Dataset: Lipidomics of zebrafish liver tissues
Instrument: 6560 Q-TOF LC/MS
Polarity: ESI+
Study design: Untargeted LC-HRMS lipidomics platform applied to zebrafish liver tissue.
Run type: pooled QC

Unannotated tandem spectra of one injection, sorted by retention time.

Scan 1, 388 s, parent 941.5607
60.0564 | 143; 209.0319 | 101; 356.0665 | 149; 432.0905 | 119; 490.0875 | 71; 856.5815 | 303; 857.5869 | 72; 859.5886 | 133; 917.5429 | 84; 941.5594 | 1000

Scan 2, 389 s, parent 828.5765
86.0967 | 290; 184.0709 | 326; 221.0815 | 79; 439.2356 | 117; 667.1240 | 89; 757.5420 | 84; 769.5112 | 145; 794.2269 | 102; 810.6716 | 80; 828.5843 | 1000

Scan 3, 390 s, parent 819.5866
184.0727 | 393; 185.0751 | 168; 673.5129 | 204; 678.5480 | 148; 723.4936 | 271; 761.5854 | 432; 782.5676 | 1000; 783.5742 | 259; 797.5104 | 233; 798.5134 | 189

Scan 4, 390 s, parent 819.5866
184.0735 | 101; 429.0977 | 89; 430.0870 | 68; 678.5563 | 62; 761.5866 | 549; 762.5910 | 97; 782.5675 | 1000; 783.5675 | 388; 784.5707 | 68; 797.5023 | 211

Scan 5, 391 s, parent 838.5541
73.0443 | 90; 167.9802 | 76; 184.0718 | 691; 356.0708 | 110; 359.0661 | 251; 373.2113 | 96; 429.0828 | 82; 573.4763 | 239; 584.5000 | 86; 756.5480 | 1000

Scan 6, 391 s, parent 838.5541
184.0735 | 543; 185.0709 | 344; 343.0162 | 218; 357.0665 | 236; 359.0746 | 195; 374.1059 | 275; 449.1085 | 212; 654.1802 | 340; 698.4681 | 546; 756.5501 | 1000

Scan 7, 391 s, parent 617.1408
133.0835 | 56; 161.1166 | 27; 223.0341 | 21; 223.0767 | 41; 269.2458 | 29; 327.1960 | 107; 360.0622 | 32; 404.9746 | 37; 405.9762 | 34; 617.1376 | 1000

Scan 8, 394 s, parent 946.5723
69.0689 | 139; 723.4811 | 247; 782.5598 | 1000; 783.5668 | 43; 784.5707 | 137; 836.5172 | 53; 864.5670 | 137; 946.5730 | 414

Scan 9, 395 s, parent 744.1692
311.0909 | 87; 341.0171 | 213; 355.0719 | 210; 356.0661 | 245; 403.0135 | 94; 429.0859 | 102; 489.0585 | 110; 603.5355 | 347; 728.1371 | 130; 744.1682 | 1000

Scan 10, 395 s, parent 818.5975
69.0707 | 122; 97.1023 | 125; 184.0738 | 1000; 385.2720 | 69; 677.5525 | 734; 678.5566 | 86; 741.1561 | 64; 760.5865 | 516; 782.5571 | 87; 818.5960 | 94

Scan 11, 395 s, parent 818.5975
184.0714 | 233; 357.0677 | 91; 429.0848 | 70; 551.0205 | 107; 677.5503 | 693; 678.5507 | 152; 697.1056 | 55; 760.5870 | 1000; 761.3119 | 51; 761.5830 | 132

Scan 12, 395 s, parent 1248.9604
586.4501 | 51; 586.5147 | 1000; 587.5299 | 46; 587.9747 | 36; 685.4349 | 770; 686.4315 | 175; 782.5648 | 46; 783.5677 | 55; 808.5871 | 53; 809.5853 | 36

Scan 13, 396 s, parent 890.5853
86.0949 | 232; 429.0474 | 57; 431.0803 | 56; 457.1158 | 62; 463.2209 | 91; 749.5108 | 71; 750.5129 | 52; 808.5833 | 1000; 809.5873 | 102; 890.5897 | 106

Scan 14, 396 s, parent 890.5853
208.1778 | 111; 355.0714 | 167; 429.0863 | 115; 430.0872 | 165; 431.0850 | 198; 638.0842 | 121; 749.5211 | 111; 808.5836 | 613; 809.5892 | 137; 890.5884 | 1000

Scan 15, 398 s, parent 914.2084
282.0506 | 387; 285.0432 | 548; 300.0873 | 763; 346.0160 | 943; 358.0532 | 426; 431.0891 | 559; 458.1718 | 334; 687.4354 | 1000; 832.5715 | 511; 856.5798 | 543

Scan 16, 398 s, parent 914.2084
214.1280 | 128; 227.0577 | 175; 345.0168 | 93; 374.1051 | 158; 432.0777 | 190; 447.1194 | 101; 521.1313 | 76; 808.5695 | 135; 809.5754 | 91; 914.1970 | 1000

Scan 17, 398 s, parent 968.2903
221.0825 | 193; 281.0499 | 298; 341.0160 | 194; 355.0684 | 1000; 356.0731 | 222; 371.0995 | 747; 429.0899 | 284; 430.0883 | 424; 431.0828 | 257; 445.1184 | 219

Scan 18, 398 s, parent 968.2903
73.0457 | 299; 221.0830 | 328; 281.0533 | 498; 355.0670 | 820; 356.0725 | 592; 357.0679 | 365; 371.1009 | 1000; 429.0896 | 497; 445.1206 | 505; 489.0519 | 365

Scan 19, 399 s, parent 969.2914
147.0647 | 275; 221.0840 | 260; 281.0492 | 354; 355.0687 | 1000; 356.0740 | 451; 371.1002 | 324; 429.0886 | 699; 430.0921 | 411; 431.0944 | 300; 564.0765 | 280

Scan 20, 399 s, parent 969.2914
224.0866 | 560; 341.0469 | 397; 355.0702 | 545; 356.0718 | 1000; 371.1018 | 525; 372.1014 | 831; 429.1859 | 451; 431.0880 | 626; 446.1219 | 664; 969.3017 | 391

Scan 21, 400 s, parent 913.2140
223.0619 | 177; 342.0156 | 216; 357.0682 | 206; 429.0909 | 213; 432.0912 | 105; 505.1061 | 184; 567.0646 | 97; 797.5798 | 94; 820.5226 | 256; 913.2262 | 1000

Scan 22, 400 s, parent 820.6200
86.0964 | 204; 158.1565 | 175; 184.0719 | 1000; 221.0830 | 200; 265.1645 | 123; 327.9631 | 113; 679.5621 | 256; 680.5645 | 166; 761.5751 | 134; 820.6205 | 615

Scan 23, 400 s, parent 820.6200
163.0292 | 62; 184.0734 | 155; 283.2573 | 84; 311.1005 | 87; 358.0729 | 111; 390.1688 | 73; 492.0299 | 82; 569.0576 | 63; 607.1017 | 80; 820.6179 | 1000

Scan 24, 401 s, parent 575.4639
90.0620 | 59; 169.0820 | 114; 209.0825 | 86; 285.1314 | 152; 334.1698 | 54; 575.4670 | 1000

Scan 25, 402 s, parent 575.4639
355.0630 | 199; 575.4656 | 1000

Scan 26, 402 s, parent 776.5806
73.0473 | 110; 184.0726 | 668; 185.0729 | 234; 211.1436 | 94; 307.3006 | 131; 344.0066 | 177; 385.2728 | 1000; 392.2950 | 131; 452.9619 | 210; 477.0008 | 102

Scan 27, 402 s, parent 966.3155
221.0848 | 614; 235.0951 | 225; 281.0501 | 574; 341.0168 | 219; 355.0713 | 1000; 371.1038 | 558; 372.0989 | 167; 415.0379 | 196; 429.0870 | 991; 445.1201 | 280

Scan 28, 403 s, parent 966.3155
221.0840 | 267; 355.0687 | 634; 371.1009 | 1000; 429.0914 | 926; 445.1190 | 663; 489.0514 | 259; 503.1088 | 341; 519.1361 | 403; 889.2187 | 450; 966.3093 | 622

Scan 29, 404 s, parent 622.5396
100.1111 | 257; 261.2191 | 191; 323.2564 | 328; 325.2738 | 226; 337.2737 | 959; 356.0700 | 279; 397.1142 | 459; 525.9183 | 293; 587.5012 | 1000; 605.5111 | 211

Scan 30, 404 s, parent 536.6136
67.0531 | 156; 89.0579 | 181; 111.1136 | 168; 133.0868 | 142; 147.0661 | 92; 149.0580 | 58; 221.2285 | 102; 281.0500 | 126; 417.2400 | 135; 536.6113 | 1000

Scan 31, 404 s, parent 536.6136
99.0452 | 81; 173.0930 | 80; 221.0849 | 44; 239.1507 | 121; 282.3037 | 36; 315.0800 | 28; 455.1189 | 57; 476.9954 | 64; 519.4655 | 88; 536.6127 | 1000

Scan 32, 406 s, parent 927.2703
281.0494 | 739; 355.0668 | 809; 357.0686 | 954; 371.0967 | 778; 372.1016 | 645; 374.0987 | 872; 430.0879 | 1000; 447.1194 | 654; 448.1178 | 883; 811.6035 | 673

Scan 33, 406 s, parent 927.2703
223.0627 | 315; 282.0495 | 317; 283.0537 | 480; 357.0641 | 471; 358.0758 | 325; 371.1002 | 1000; 372.1019 | 383; 373.0964 | 695; 374.1018 | 669; 447.1123 | 450

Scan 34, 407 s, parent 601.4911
88.0762 | 370; 187.0501 | 264; 222.1907 | 710; 228.9827 | 307; 310.2772 | 1000; 383.3125 | 430; 384.3209 | 475; 412.3534 | 967; 416.2615 | 370

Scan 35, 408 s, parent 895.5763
128.9559 | 83; 342.0467 | 123; 343.0529 | 140; 401.1057 | 81; 810.5950 | 1000; 811.5992 | 83; 836.6113 | 195; 837.5652 | 178; 837.6240 | 115; 895.5662 | 118

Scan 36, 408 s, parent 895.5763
175.1117 | 112; 283.0474 | 51; 624.1191 | 45; 641.4976 | 50; 751.5235 | 50; 810.4059 | 51; 810.5909 | 76; 811.5963 | 53; 818.1744 | 58; 895.5737 | 1000

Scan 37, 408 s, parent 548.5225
81.0689 | 131; 85.0991 | 71; 95.0842 | 64; 107.0491 | 1000; 149.0589 | 254; 169.1963 | 86; 205.1219 | 68; 264.2688 | 189; 298.3481 | 77; 407.2225 | 99

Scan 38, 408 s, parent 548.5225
107.0491 | 1000; 149.0598 | 365; 150.0643 | 217; 163.1108 | 255; 167.0680 | 165; 264.2699 | 264; 298.3470 | 171; 419.3547 | 538; 420.3592 | 313; 475.4160 | 345

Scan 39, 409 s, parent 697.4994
81.0686 | 51; 221.0835 | 167; 224.0810 | 65; 281.0500 | 114; 341.0182 | 68; 355.0274 | 83; 387.0587 | 64; 453.3596 | 55; 517.0740 | 78; 615.4948 | 1000

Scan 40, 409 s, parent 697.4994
243.2104 | 149; 295.0620 | 21; 369.0890 | 89; 429.0849 | 50; 452.3459 | 33; 549.4133 | 89; 615.4967 | 1000; 616.5003 | 167; 697.5007 | 52

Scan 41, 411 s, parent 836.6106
164.0057 | 35; 282.0483 | 121; 371.1031 | 29; 372.0915 | 46; 448.1073 | 41; 631.5623 | 56; 651.5299 | 34; 818.6285 | 51; 819.6630 | 42; 836.6113 | 1000

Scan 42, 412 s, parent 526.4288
89.0575 | 214; 133.0845 | 62; 177.1116 | 129; 189.1091 | 172; 283.1730 | 161; 327.2013 | 1000; 509.4224 | 84

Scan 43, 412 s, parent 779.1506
117.1101 | 33; 201.1114 | 94; 250.9905 | 65; 506.0921 | 102; 614.9304 | 74; 637.5090 | 83; 743.6158 | 109; 744.6078 | 39; 779.1497 | 1000

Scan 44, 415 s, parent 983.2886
73.0457 | 548; 147.0638 | 357; 207.0280 | 908; 221.0816 | 710; 355.0615 | 668; 356.0715 | 1000; 372.0970 | 329; 400.9885 | 324; 429.0876 | 539; 430.0872 | 388

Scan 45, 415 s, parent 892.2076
175.1114 | 316; 207.0318 | 272; 221.0867 | 351; 281.0533 | 646; 341.0177 | 687; 355.0674 | 605; 415.0423 | 306; 429.0881 | 1000; 549.0229 | 316; 810.5955 | 587

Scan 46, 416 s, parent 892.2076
184.0744 | 122; 221.0824 | 131; 295.1052 | 165; 341.0144 | 118; 355.0725 | 405; 356.0720 | 201; 429.0901 | 215; 503.1032 | 95; 811.5173 | 95; 892.2039 | 1000

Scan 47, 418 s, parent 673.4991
89.0570 | 252; 104.9910 | 127; 268.9893 | 50; 327.2872 | 67; 341.3007 | 51; 591.4940 | 1000; 591.7403 | 89; 592.4949 | 93

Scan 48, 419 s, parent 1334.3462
221.0842 | 437; 222.0870 | 190; 281.0496 | 496; 282.0526 | 266; 355.0697 | 1000; 356.0707 | 146; 369.1198 | 156; 415.0401 | 119; 429.0883 | 579; 504.1095 | 165

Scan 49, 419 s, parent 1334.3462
221.0832 | 142; 295.1027 | 175; 355.0718 | 1000; 356.0706 | 277; 429.0915 | 239; 430.0901 | 220; 503.1059 | 227; 504.1106 | 188; 577.1255 | 184; 1037.2861 | 184

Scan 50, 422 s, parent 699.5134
73.0460 | 155; 195.0137 | 135; 295.1018 | 224; 357.2835 | 67; 369.1318 | 71; 370.1206 | 45; 375.2874 | 374; 617.5117 | 1000; 618.5046 | 63; 683.5757 | 106

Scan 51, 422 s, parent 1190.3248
221.0871 | 264; 281.0490 | 297; 355.0692 | 1000; 371.1018 | 245; 429.0869 | 485; 431.0839 | 541; 445.1202 | 409; 446.1202 | 189; 489.0546 | 212; 624.0414 | 189

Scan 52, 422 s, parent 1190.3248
75.0544 | 571; 221.0862 | 604; 355.0714 | 753; 356.0711 | 600; 371.0984 | 583; 429.0914 | 1000; 445.1222 | 524; 505.1001 | 917; 801.1566 | 521; 1113.2905 | 556

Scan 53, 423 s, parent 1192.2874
221.0847 | 330; 282.0526 | 244; 283.0453 | 189; 295.0954 | 260; 355.0684 | 439; 356.0699 | 1000; 372.0983 | 255; 430.0855 | 282; 431.0828 | 346; 447.1197 | 208

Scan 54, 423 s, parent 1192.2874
75.0412 | 236; 355.0672 | 428; 356.0682 | 1000; 371.1005 | 443; 431.0853 | 404; 447.1194 | 217; 489.0921 | 218; 505.1013 | 251; 861.3176 | 258; 1192.2898 | 870

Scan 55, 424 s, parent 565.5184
148.0647 | 110; 281.3019 | 114; 565.5204 | 1000

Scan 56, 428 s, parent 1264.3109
223.0803 | 98; 266.9922 | 138; 281.0450 | 97; 355.0683 | 1000; 356.0690 | 109; 371.0988 | 502; 372.0936 | 110; 383.0987 | 87; 429.0865 | 311; 563.0707 | 152

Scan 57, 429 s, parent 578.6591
67.0536 | 75; 123.1160 | 172; 266.9990 | 69; 326.9689 | 81; 356.0649 | 161; 578.6585 | 1000

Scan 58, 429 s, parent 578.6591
357.0658 | 102; 475.0006 | 112; 578.6615 | 1000

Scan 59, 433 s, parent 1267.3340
267.0005 | 242; 284.0439 | 265; 355.0691 | 1000; 356.0664 | 442; 371.0982 | 283; 447.1132 | 427; 477.9985 | 390; 505.1069 | 315; 688.7028 | 328; 974.2190 | 278

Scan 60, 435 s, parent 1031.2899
69.0418 | 1000; 147.0608 | 284; 341.0129 | 253; 355.0684 | 132; 634.7469 | 205

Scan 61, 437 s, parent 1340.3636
281.0502 | 293; 298.0836 | 306; 355.0672 | 1000; 357.0685 | 300; 372.0996 | 343; 373.1016 | 457; 429.0860 | 623; 430.0821 | 574; 523.1324 | 293; 727.1425 | 302

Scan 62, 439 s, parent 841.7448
184.0725 | 227; 207.0338 | 253; 281.0515 | 245; 282.0495 | 97; 355.0699 | 1000; 371.1020 | 165; 429.0877 | 143; 445.1271 | 93; 503.1068 | 105; 699.5926 | 116

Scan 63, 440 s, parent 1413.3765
281.0508 | 255; 283.0473 | 225; 355.0733 | 933; 356.0651 | 393; 371.1015 | 560; 372.0972 | 342; 429.0891 | 591; 445.1205 | 1000; 503.1076 | 295; 504.1113 | 458

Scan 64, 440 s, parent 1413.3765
281.0511 | 451; 355.0677 | 414; 356.0700 | 357; 369.0824 | 323; 371.1008 | 929; 429.0896 | 1000; 430.0907 | 288; 431.0891 | 445; 447.1203 | 399; 577.1251 | 362

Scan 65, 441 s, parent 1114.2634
74.0947 | 223; 75.0553 | 335; 281.0462 | 371; 358.0663 | 288; 429.0834 | 107; 503.1165 | 243; 563.0695 | 89; 668.1747 | 156; 760.1317 | 84; 1114.2617 | 1000

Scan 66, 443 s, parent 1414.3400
295.1017 | 187; 357.0648 | 205; 371.1011 | 1000; 372.1016 | 451; 373.1104 | 478; 375.0951 | 195; 429.0876 | 294; 430.0846 | 259; 504.1062 | 213; 565.0677 | 224

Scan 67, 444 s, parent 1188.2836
75.0551 | 116; 281.0517 | 210; 282.0480 | 482; 356.0631 | 120; 415.0405 | 126; 429.0878 | 275; 847.1448 | 106; 860.1473 | 55; 1172.1023 | 176; 1188.2812 | 1000

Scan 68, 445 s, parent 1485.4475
221.0830 | 423; 281.0508 | 319; 355.0677 | 1000; 356.0701 | 209; 370.1185 | 275; 371.1042 | 348; 429.0884 | 933; 445.1187 | 304; 503.1081 | 226; 504.1033 | 329

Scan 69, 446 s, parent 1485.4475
221.0880 | 325; 342.0151 | 207; 355.0722 | 377; 369.1169 | 111; 429.0902 | 1000; 445.1134 | 183; 446.1200 | 163; 505.1079 | 130; 799.1677 | 131; 800.1775 | 138

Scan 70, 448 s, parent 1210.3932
100.1119 | 1000; 266.9991 | 199; 314.0930 | 167; 356.0691 | 107; 357.0724 | 97; 506.1043 | 85; 549.0870 | 82; 865.1210 | 43; 1001.3220 | 32

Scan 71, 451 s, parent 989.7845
73.0462 | 227; 223.0617 | 465; 281.0512 | 352; 341.0170 | 291; 355.0695 | 1000; 356.0724 | 392; 371.1008 | 601; 429.0862 | 923; 430.0874 | 321; 445.1184 | 433

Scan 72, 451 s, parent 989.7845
281.0510 | 252; 355.0696 | 561; 356.0689 | 233; 371.1003 | 1000; 372.1014 | 329; 429.0870 | 511; 430.0864 | 164; 445.1194 | 729; 503.1076 | 172; 504.1093 | 211

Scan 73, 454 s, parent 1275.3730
73.0464 | 55; 147.0650 | 86; 221.0838 | 376; 281.0508 | 478; 295.1024 | 168; 341.0153 | 78; 355.0696 | 1000; 369.1204 | 139; 429.0883 | 578; 503.1074 | 446

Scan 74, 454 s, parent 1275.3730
221.0848 | 351; 281.0508 | 610; 295.1035 | 254; 341.0165 | 217; 355.0680 | 1000; 369.1202 | 200; 415.0332 | 151; 429.0890 | 887; 489.0548 | 129; 503.1064 | 592

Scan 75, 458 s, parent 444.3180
73.0503 | 1000; 147.0650 | 227; 222.0847 | 147; 312.3007 | 205; 324.9812 | 158; 341.0170 | 309; 355.0684 | 103

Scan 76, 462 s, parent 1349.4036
147.0629 | 54; 221.0830 | 560; 281.0511 | 513; 295.1020 | 266; 341.0150 | 134; 355.0702 | 1000; 369.1255 | 128; 429.0881 | 858; 503.1085 | 324; 577.1298 | 103

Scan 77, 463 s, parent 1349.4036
73.0473 | 70; 207.0311 | 106; 221.0845 | 388; 281.0512 | 320; 281.0959 | 65; 295.1031 | 62; 355.0692 | 705; 429.0880 | 1000; 503.1082 | 561; 577.1222 | 149

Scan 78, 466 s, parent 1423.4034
147.0656 | 229; 207.0319 | 208; 221.0840 | 634; 281.0509 | 494; 295.1033 | 346; 355.0711 | 825; 369.1220 | 259; 429.0898 | 1000; 489.0563 | 75; 503.1065 | 673

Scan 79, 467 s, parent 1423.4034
221.0849 | 313; 281.0495 | 560; 295.1039 | 573; 355.0701 | 740; 369.1151 | 154; 415.0397 | 171; 429.0885 | 1000; 489.0510 | 69; 503.1068 | 581; 651.1283 | 201

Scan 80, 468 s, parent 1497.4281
207.0308 | 71; 221.0830 | 945; 265.0155 | 68; 281.0522 | 583; 295.1025 | 299; 355.0695 | 632; 369.1149 | 152; 415.0371 | 155; 429.0879 | 662; 503.1099 | 1000

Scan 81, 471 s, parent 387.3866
91.0544 | 722; 296.3294 | 1000; 298.1343 | 44

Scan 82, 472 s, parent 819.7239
121.1003 | 245; 266.9950 | 52; 523.4686 | 366; 547.4658 | 549; 549.4838 | 1000; 551.5001 | 210; 561.4975 | 251; 575.5043 | 66; 577.5057 | 115

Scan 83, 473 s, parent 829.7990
71.0860 | 171; 184.0702 | 38; 523.4714 | 238; 524.4680 | 35; 569.5402 | 35; 570.5439 | 1000; 571.5497 | 173

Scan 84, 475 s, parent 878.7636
215.1241 | 1000; 314.2735 | 957; 575.5138 | 962; 577.4820 | 498; 602.5266 | 889; 603.5258 | 541; 605.5330 | 542; 861.7748 | 365

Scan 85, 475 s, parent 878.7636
355.0699 | 659; 563.0748 | 1000; 861.7708 | 483; 862.7757 | 613

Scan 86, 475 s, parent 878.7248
622.6169 | 292; 860.7092 | 1000

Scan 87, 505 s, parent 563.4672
131.0710 | 869; 209.1199 | 1000; 237.1135 | 984; 247.1774 | 48

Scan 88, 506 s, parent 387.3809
91.0535 | 981; 295.3170 | 141; 296.3312 | 1000; 296.9480 | 45; 387.3791 | 60

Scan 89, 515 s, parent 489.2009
305.1551 | 375; 427.2791 | 205; 453.2182 | 123; 489.1986 | 1000

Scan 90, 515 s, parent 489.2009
75.0549 | 253; 116.0662 | 163; 165.0508 | 195; 176.1134 | 342; 453.2265 | 93; 489.2013 | 1000

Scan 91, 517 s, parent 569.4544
89.0569 | 1000; 256.1308 | 370; 371.2353 | 402; 371.9993 | 366; 373.2130 | 595; 465.3760 | 768; 489.1918 | 110; 552.4344 | 464

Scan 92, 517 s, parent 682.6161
71.0865 | 97; 115.0208 | 320; 134.1047 | 28; 143.0161 | 1000; 143.0428 | 64; 176.1130 | 37; 343.1362 | 95; 385.1804 | 106; 664.5849 | 83

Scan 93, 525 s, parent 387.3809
91.0536 | 1000; 136.1094 | 61; 208.0702 | 22; 296.3310 | 495

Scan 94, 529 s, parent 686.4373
117.0151 | 424; 144.0948 | 302; 145.0112 | 704; 227.0815 | 144; 358.0629 | 222; 376.2906 | 157; 437.2363 | 137; 474.5255 | 151; 669.3923 | 182; 686.4379 | 1000

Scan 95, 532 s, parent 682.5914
89.0046 | 402; 95.0839 | 168; 115.0205 | 1000; 143.0164 | 727; 347.1942 | 88; 371.1625 | 59; 419.2607 | 113; 608.3969 | 106

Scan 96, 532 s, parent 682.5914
115.0194 | 414; 143.0146 | 338; 359.3000 | 52; 413.3070 | 1000; 413.7636 | 21

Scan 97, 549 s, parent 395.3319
74.0951 | 93; 89.0602 | 543; 133.0851 | 626; 161.0555 | 79; 177.1106 | 46; 239.1487 | 1000; 379.3055 | 219

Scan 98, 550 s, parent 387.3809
85.0999 | 86; 91.0536 | 650; 296.3286 | 1000; 345.1530 | 44

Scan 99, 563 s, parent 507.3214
73.0646 | 221; 209.1181 | 1000; 245.1142 | 88; 251.1621 | 647; 281.1697 | 53; 415.3933 | 145

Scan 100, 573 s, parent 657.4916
89.0593 | 1000; 133.0836 | 467; 149.0605 | 161; 177.1105 | 242; 221.0835 | 159; 265.1617 | 151; 356.2771 | 239; 397.2426 | 54; 404.2278 | 110; 459.2722 | 100

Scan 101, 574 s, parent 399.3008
134.0891 | 1000; 159.1132 | 912

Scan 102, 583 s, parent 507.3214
73.0631 | 157; 105.0668 | 56; 133.0832 | 102; 161.0935 | 320; 175.1134 | 47; 209.1162 | 568; 221.1153 | 169; 251.1660 | 1000

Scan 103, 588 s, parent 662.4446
325.1670 | 21; 439.2011 | 187; 495.2655 | 745; 551.3271 | 1000; 607.3913 | 525

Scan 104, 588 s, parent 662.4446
89.0594 | 158; 311.2553 | 55; 495.2625 | 99; 551.3251 | 178; 607.3909 | 1000

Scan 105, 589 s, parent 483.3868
73.0649 | 384; 89.0582 | 265; 133.0844 | 130; 173.0955 | 87; 177.1118 | 106; 195.1170 | 139; 227.0823 | 1000; 327.2008 | 382; 456.2766 | 120; 467.3496 | 321

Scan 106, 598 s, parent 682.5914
85.1005 | 140; 89.0029 | 186; 99.1155 | 264; 115.0200 | 684; 143.0164 | 1000; 186.2180 | 286; 199.1699 | 198; 385.2338 | 47; 438.3222 | 146; 665.4598 | 101

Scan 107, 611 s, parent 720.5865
145.0672 | 271; 229.0774 | 1000; 397.2789 | 302; 453.3285 | 760; 535.3091 | 543

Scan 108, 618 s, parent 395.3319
71.0831 | 177; 85.1001 | 145; 89.0584 | 1000; 133.0807 | 53; 151.0929 | 43; 209.1148 | 68; 308.3272 | 98

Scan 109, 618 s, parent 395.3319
71.0839 | 190; 73.0626 | 126; 89.0585 | 896; 97.1004 | 138; 133.0847 | 933; 177.1078 | 91; 195.1223 | 236; 239.1451 | 1000; 337.7296 | 166; 379.3031 | 452

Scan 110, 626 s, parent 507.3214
173.0958 | 198; 209.1198 | 691; 251.1638 | 1000; 281.1745 | 201; 431.2345 | 44

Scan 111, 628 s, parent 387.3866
71.0848 | 33; 91.0542 | 450; 253.1035 | 40; 296.3301 | 1000; 327.1305 | 62; 387.3853 | 31

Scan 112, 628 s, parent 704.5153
71.0836 | 352; 72.0864 | 176; 89.0591 | 1000; 90.0632 | 188; 117.0935 | 105; 155.1059 | 142; 186.2180 | 104; 211.1330 | 52; 356.0627 | 170

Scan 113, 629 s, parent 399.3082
353.3192 | 91; 399.3076 | 1000

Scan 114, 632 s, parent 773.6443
76.0729 | 1000; 246.9829 | 406; 296.1067 | 186; 494.2046 | 59; 699.5895 | 175

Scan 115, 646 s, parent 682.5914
73.0266 | 244; 89.0058 | 292; 115.0195 | 91; 121.0464 | 95; 143.0141 | 569; 413.3117 | 1000; 537.4802 | 77; 565.4803 | 84; 609.4003 | 57

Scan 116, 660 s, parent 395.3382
89.0592 | 626; 119.0846 | 159; 133.0852 | 909; 177.1115 | 427; 213.1512 | 239; 239.1497 | 1000; 379.3059 | 774

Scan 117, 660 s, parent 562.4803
89.0578 | 282; 165.0904 | 80; 209.1182 | 647; 237.1123 | 1000; 423.3510 | 253; 517.4576 | 164; 525.9012 | 96

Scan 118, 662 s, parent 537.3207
135.0794 | 110; 173.0960 | 152; 175.1006 | 185; 209.1147 | 328; 265.1688 | 340; 281.1740 | 1000; 381.2053 | 67; 509.4753 | 86; 519.3617 | 131; 520.4759 | 71
